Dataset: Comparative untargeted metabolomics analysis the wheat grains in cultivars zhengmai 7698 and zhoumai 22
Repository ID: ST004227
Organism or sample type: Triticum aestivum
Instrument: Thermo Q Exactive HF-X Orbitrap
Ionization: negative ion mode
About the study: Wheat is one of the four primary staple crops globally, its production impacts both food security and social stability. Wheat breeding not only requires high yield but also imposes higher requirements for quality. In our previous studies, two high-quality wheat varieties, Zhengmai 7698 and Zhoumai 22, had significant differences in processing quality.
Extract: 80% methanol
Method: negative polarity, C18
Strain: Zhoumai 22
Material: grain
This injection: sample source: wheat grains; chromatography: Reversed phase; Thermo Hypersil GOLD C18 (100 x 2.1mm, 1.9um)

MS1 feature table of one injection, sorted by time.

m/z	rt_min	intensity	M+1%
437.1433	5.47	2.2e6	-
591.2317	5.47	1.8e6	-
402.1316	5.47	1.8e6	-
733.1997	5.47	1.7e6	-
341.0666	5.47	1.7e6	-
667.2220	5.47	1.6e6	-
769.2225	5.47	1.5e6	-
643.2007	5.47	1.5e6	-
529.0965	5.47	1.5e6	-
595.3348	5.47	1.4e6	-
336.1091	5.47	1.4e6	-
537.1258	5.47	1.4e6	-
391.2596	5.47	1.3e6	-
1347.4182	5.47	1.3e6	-
533.2229	5.47	1.3e6	-
281.1396	5.48	4.6e6	-
180.9914	5.48	3.1e6	-
537.1613	5.48	2.6e6	-
377.0989	5.48	2.1e6	-
753.2263	5.48	2.1e6	-
933.3061	5.48	1.9e6	-
335.1352	5.48	1.5e6	-
433.2088	5.49	8.6e6	25
521.2037	5.49	3.5e6	-
609.1477	5.49	2.8e6	-
200.9974	5.49	2.5e6	-
215.0130	5.49	1.9e6	-
292.9896	5.49	1.3e6	-
241.0103	5.50	8.4e6	-
249.0616	5.50	6.9e6	-
283.0860	5.50	3.9e6	-
359.1502	5.50	3.2e6	-
479.1226	5.50	3.0e6	-
507.1508	5.50	2.7e6	-
239.0139	5.50	2.7e6	-
905.2341	5.50	2.6e6	-
251.0146	5.50	2.2e6	-
425.2662	5.50	2.0e6	-
487.1052	5.50	2.0e6	-
511.1436	5.50	1.8e6	-
